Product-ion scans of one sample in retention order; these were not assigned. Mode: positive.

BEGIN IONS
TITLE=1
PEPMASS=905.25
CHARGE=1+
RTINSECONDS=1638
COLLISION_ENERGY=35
887.22 13
785.19 2
743.05 27
611.27 4
527.18 2
449.13 100
431.18 45
413.21 15
395.14 11
383.00 9
367.13 5
353.13 10
339.14 9
329.19 14
312.99 2
299.07 24
287.14 21
END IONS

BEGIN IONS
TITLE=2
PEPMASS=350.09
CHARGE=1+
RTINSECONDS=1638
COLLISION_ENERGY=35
187.94 100
169.92 13
END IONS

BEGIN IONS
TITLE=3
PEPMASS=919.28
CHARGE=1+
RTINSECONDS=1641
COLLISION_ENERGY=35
901.19 100
884.24 10
876.70 14
800.26 7
798.99 7
790.41 2
787.27 14
782.85 5
772.57 18
761.31 14
757.04 39
755.01 46
671.07 5
625.20 7
611.09 21
609.80 6
595.26 22
593.36 7
575.56 4
462.88 5
425.33 4
317.02 59
312.65 5
300.98 12
299.24 9
287.04 56
END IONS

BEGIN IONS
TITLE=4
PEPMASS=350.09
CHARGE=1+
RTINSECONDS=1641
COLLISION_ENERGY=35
187.92 100
170.03 15
END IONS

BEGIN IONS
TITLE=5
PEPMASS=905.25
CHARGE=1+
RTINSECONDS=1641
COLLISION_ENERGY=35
887.28 7
743.12 29
725.21 3
611.20 3
449.05 100
431.20 40
430.58 2
413.15 15
395.10 8
383.13 14
367.20 8
353.07 7
343.32 2
339.14 5
329.14 11
299.14 15
287.13 25
END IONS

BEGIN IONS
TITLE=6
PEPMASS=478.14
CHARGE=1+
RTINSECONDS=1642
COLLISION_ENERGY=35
461.14 24
460.54 10
404.22 11
403.01 9
358.06 42
357.06 26
349.70 2
339.98 26
339.10 6
332.70 6
332.04 12
316.92 100
315.83 60
301.17 2
300.21 3
285.08 19
284.15 25
237.12 3
195.94 59
194.92 77
188.05 4
177.92 35
177.02 24
164.03 4
162.93 3
154.01 3
153.04 3
148.03 3
END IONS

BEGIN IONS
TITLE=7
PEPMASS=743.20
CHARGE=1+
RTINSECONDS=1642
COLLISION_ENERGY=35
582.20 12
581.07 26
450.09 21
449.08 84
432.19 4
431.08 15
414.13 3
413.20 6
395.16 2
384.17 2
383.10 5
354.13 2
353.15 3
329.13 5
299.09 3
288.03 21
287.02 100
END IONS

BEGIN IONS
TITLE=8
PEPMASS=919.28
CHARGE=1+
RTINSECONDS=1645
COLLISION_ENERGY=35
901.06 70
884.38 35
883.12 11
854.42 25
800.19 30
799.19 36
785.34 7
772.79 28
767.36 4
757.09 100
755.24 99
739.00 14
624.45 13
611.29 3
594.13 5
560.14 6
535.06 12
479.33 50
463.05 11
427.32 28
395.04 14
317.05 26
314.84 10
301.07 100
299.09 4
287.61 4
286.99 90
286.19 25
258.08 9
257.09 8
END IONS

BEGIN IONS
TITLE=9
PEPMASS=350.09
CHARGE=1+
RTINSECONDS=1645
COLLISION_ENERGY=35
187.91 100
169.88 14
END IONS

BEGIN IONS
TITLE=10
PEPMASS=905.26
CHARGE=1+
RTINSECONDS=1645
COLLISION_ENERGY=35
887.22 12
800.18 3
743.20 20
611.16 2
449.18 100
448.30 7
431.18 33
413.19 24
395.06 8
383.16 8
367.09 4
353.02 6
341.16 2
339.18 7
329.11 9
313.36 3
299.09 19
287.08 26
END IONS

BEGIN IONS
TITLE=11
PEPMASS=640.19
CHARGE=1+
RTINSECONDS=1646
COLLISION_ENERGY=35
622.02 15
620.00 2
477.91 100
460.02 30
446.11 15
356.98 14
339.03 16
315.96 11
284.13 4
195.06 5
END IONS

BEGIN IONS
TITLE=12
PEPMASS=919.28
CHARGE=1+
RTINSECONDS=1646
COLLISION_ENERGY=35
902.03 100
900.85 3
885.40 17
884.32 11
855.72 10
853.94 13
825.07 13
801.49 8
788.25 20
758.19 59
757.11 37
755.30 14
626.06 18
610.94 15
511.73 22
464.06 20
463.13 5
445.94 42
318.12 4
317.32 4
315.20 4
302.30 37
301.00 23
288.14 17
287.01 30
END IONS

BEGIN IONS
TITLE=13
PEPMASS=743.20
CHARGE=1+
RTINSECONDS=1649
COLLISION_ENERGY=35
676.31 2
581.16 13
449.08 97
431.14 20
413.13 11
395.16 5
383.11 9
353.12 8
329.15 4
299.13 4
287.08 100
END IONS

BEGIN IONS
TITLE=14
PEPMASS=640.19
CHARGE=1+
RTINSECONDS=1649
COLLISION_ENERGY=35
622.14 10
477.94 100
459.89 17
446.16 7
357.06 11
339.07 21
315.81 7
284.17 3
195.03 4
END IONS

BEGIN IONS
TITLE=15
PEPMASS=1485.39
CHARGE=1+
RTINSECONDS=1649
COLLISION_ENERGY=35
1354.20 13
1353.31 3
1324.21 4
1192.37 2
1031.22 15
1030.16 100
1029.16 38
899.22 3
898.16 15
897.05 7
868.10 6
867.14 3
736.15 4
735.33 4
575.19 4
574.16 33
573.08 38
447.07 2
END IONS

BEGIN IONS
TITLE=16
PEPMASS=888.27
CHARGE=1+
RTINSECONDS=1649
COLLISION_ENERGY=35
870.04 97
845.04 5
827.30 6
807.48 3
806.74 26
803.66 7
799.14 14
796.81 11
788.27 3
772.54 5
766.82 4
763.20 9
762.57 4
756.17 44
755.17 100
740.58 10
725.58 2
680.43 3
674.91 8
666.18 3
594.36 11
528.19 5
519.06 3
478.99 4
432.16 4
415.30 3
342.98 2
337.12 2
332.15 3
317.07 28
299.15 8
297.09 8
271.25 4
END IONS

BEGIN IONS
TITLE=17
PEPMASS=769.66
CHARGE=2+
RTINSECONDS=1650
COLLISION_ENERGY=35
1082.12 3
1030.23 7
1029.12 87
1028.11 96
1027.47 4
967.98 5
967.00 3
950.29 3
866.17 6
797.11 12
796.07 3
743.20 14
704.46 12
703.62 15
689.34 19
688.57 32
673.20 6
623.22 9
622.45 10
607.67 3
573.12 6
572.21 6
571.42 8
542.02 15
540.91 11
512.07 12
511.08 100
510.01 10
509.22 4
476.45 3
475.70 3
379.13 23
378.10 5
319.02 4
287.11 3
276.99 5
END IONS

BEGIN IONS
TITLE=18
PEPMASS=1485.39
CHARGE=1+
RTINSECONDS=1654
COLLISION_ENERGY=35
1353.18 11
1323.18 4
1191.26 3
1029.09 100
897.20 15
867.17 6
743.17 2
735.23 9
573.12 53
447.15 5
END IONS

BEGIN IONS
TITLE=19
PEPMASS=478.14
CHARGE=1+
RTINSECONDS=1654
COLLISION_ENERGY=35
459.94 64
442.01 5
434.15 2
403.06 26
363.18 2
358.16 3
356.98 75
349.20 3
348.10 3
339.02 54
332.17 50
331.18 5
315.97 100
315.29 7
314.15 6
313.27 4
308.12 2
300.14 7
284.13 36
257.30 5
194.99 89
179.14 4
176.89 94
162.72 2
153.03 11
146.89 15
144.96 5
END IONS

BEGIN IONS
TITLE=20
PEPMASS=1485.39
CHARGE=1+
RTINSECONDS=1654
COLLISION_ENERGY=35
1355.12 2
1354.05 11
1324.09 5
1192.17 2
1031.25 15
1030.15 100
1029.15 37
898.14 14
897.14 9
868.21 6
867.17 2
736.18 6
735.29 5
575.14 3
574.10 29
573.13 35
555.22 2
448.19 2
447.16 3
END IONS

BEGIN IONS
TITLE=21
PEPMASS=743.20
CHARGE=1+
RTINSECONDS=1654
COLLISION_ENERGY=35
725.21 3
676.37 3
611.12 2
595.28 2
581.13 11
449.17 100
431.13 31
413.18 11
395.13 5
383.24 10
353.16 5
329.18 7
299.09 4
287.11 94
END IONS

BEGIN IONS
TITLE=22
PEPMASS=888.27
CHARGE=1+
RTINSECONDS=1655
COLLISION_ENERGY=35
870.24 100
869.58 16
866.40 6
821.77 3
776.03 4
773.10 11
771.94 3
756.12 29
755.03 60
752.74 5
747.11 5
742.55 8
708.16 5
659.65 3
640.85 8
610.84 17
595.19 3
594.09 9
584.93 5
583.77 2
575.91 2
558.22 4
512.91 3
479.27 8
456.97 2
447.08 5
432.01 2
321.12 3
317.05 40
299.10 20
END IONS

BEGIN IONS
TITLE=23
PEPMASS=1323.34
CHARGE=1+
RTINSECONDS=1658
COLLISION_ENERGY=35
1191.20 5
1029.12 100
897.17 13
867.06 11
743.19 2
735.20 6
573.24 33
447.28 3
END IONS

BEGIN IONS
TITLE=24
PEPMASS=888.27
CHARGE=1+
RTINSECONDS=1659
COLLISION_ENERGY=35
870.11 95
806.93 14
772.82 2
770.07 3
756.05 14
755.05 100
725.89 8
719.77 2
716.63 3
700.76 3
641.47 9
640.79 6
610.90 11
594.30 2
585.00 7
578.43 7
478.88 12
461.11 3
432.20 5
414.19 4
350.65 3
317.05 65
299.07 17
END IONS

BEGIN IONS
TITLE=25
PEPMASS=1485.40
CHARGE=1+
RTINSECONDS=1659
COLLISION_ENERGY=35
1353.21 11
1323.22 4
1191.14 6
1029.12 100
897.09 16
867.21 7
743.16 3
735.24 8
573.14 57
447.08 4
END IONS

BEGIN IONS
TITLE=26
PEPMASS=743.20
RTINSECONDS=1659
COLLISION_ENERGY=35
725.13 3
676.44 2
611.21 2
594.90 3
581.05 12
449.19 100
447.98 4
431.08 28
413.21 10
395.15 6
383.15 11
353.18 6
329.16 3
299.02 3
287.01 70
END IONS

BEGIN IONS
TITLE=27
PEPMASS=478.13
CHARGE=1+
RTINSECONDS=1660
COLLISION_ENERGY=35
460.61 2
459.96 100
449.49 2
441.92 2
433.29 2
403.07 30
356.86 29
354.99 4
349.37 4
339.04 73
332.12 31
331.04 2
315.87 51
313.10 5
307.97 3
300.12 6
284.15 16
256.94 2
212.08 4
195.01 39
177.04 60
166.15 4
163.30 2
153.01 6
146.98 13
144.99 3
END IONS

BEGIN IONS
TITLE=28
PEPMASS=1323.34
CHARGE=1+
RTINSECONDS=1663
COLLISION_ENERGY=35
1191.17 5
1029.15 100
897.18 14
867.09 11
735.15 3
573.12 37
447.11 3
END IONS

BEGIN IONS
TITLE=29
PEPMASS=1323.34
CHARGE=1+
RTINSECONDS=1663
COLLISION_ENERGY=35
1191.12 5
1030.22 16
1029.16 100
897.17 13
868.09 2
867.09 10
735.16 4
574.18 5
573.15 37
447.11 3
END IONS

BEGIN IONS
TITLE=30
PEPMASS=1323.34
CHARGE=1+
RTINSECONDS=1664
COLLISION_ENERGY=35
1192.06 7
1031.17 11
1030.20 100
1029.40 40
898.17 12
897.14 4
868.14 11
867.12 4
736.09 3
735.14 2
574.16 23
573.19 24
END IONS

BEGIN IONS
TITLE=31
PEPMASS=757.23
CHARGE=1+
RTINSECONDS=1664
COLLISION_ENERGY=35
739.05 85
722.13 13
721.01 5
712.94 4
690.72 3
689.64 2
625.03 5
610.35 13
606.83 5
599.31 3
595.25 6
594.26 6
593.06 100
591.43 2
581.12 5
570.20 2
542.85 15
492.11 5
478.79 14
461.62 5
457.07 3
449.14 3
441.26 3
319.20 2
317.16 94
299.01 18
286.97 3
270.97 3
245.14 4
END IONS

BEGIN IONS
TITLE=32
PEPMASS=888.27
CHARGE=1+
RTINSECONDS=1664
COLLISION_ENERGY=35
871.02 100
870.11 16
862.24 4
822.78 4
808.33 7
773.90 17
772.88 11
757.15 7
756.02 81
755.06 34
742.00 11
739.09 11
727.16 12
726.31 12
725.14 4
662.38 3
639.73 5
612.18 3
579.77 4
573.03 2
480.22 4
465.11 5
453.92 7
449.22 4
433.28 17
415.20 4
397.04 5
327.09 3
318.05 25
317.08 43
313.12 5
299.12 7
287.22 3
283.13 11
270.88 9
257.20 5
END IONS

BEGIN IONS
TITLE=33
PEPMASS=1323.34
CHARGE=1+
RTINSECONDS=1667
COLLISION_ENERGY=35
1191.17 5
1029.14 100
897.13 12
867.19 10
735.25 4
573.10 36
447.20 3
END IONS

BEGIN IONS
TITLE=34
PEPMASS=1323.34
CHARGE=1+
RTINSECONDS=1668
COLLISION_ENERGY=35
1191.12 5
1030.15 28
1029.15 100
898.26 3
897.12 12
868.16 3
867.12 12
743.15 2
735.13 3
574.18 8
573.09 38
447.14 2
END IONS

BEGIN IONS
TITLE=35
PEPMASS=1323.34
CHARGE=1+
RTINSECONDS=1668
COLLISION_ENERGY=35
1192.18 5
1031.13 13
1030.20 100
1029.35 39
898.20 10
897.32 6
868.10 9
867.15 4
736.23 2
735.19 2
574.15 24
573.12 22
END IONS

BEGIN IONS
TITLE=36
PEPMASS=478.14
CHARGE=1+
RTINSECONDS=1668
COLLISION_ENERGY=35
459.93 100
442.22 5
403.09 5
387.75 4
364.31 4
357.03 20
356.34 2
349.13 4
348.24 3
339.01 57
338.34 4
332.02 15
315.95 91
312.96 2
300.17 4
284.04 31
194.97 83
187.89 2
177.06 40
153.13 7
146.97 7
END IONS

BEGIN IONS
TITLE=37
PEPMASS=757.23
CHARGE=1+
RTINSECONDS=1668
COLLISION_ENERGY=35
739.27 61
738.66 15
722.16 23
721.45 5
691.17 4
689.58 6
685.53 2
610.54 9
609.09 5
608.18 4
594.95 5
593.03 46
478.92 6
463.33 4
441.17 3
425.93 4
418.45 3
343.16 7
317.12 100
301.01 4
300.20 3
299.10 16
245.09 5
END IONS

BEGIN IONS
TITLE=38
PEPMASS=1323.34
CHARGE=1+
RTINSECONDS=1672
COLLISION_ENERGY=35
1191.18 5
1030.19 29
1029.18 100
898.13 3
897.11 12
868.20 3
867.10 9
735.15 4
574.20 7
573.13 38
447.12 3
END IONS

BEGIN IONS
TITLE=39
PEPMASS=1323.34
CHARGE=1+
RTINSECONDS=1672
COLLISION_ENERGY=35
1192.15 5
1031.23 21
1030.21 100
1029.25 33
898.16 10
897.16 4
868.14 8
867.20 4
736.08 2
575.18 4
574.15 25
573.14 22
447.12 2
END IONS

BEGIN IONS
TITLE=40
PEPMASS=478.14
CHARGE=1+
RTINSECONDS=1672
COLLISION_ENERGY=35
470.16 3
461.09 31
460.17 4
446.93 2
404.18 6
357.93 15
357.13 2
340.16 17
339.33 7
338.49 2
332.90 4
316.88 100
315.83 42
285.02 18
284.09 23
196.07 49
194.94 53
178.00 14
176.94 8
154.04 5
153.03 6
146.97 3
145.82 2
144.96 4
END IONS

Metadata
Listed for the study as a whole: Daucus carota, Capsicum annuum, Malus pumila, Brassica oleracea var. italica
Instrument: LTQ-FT (Thermo Fisher Scientific)
Run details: isolate: KDRI2022_SE62_KP004; organism: Daucus carota; tissue: root
Study: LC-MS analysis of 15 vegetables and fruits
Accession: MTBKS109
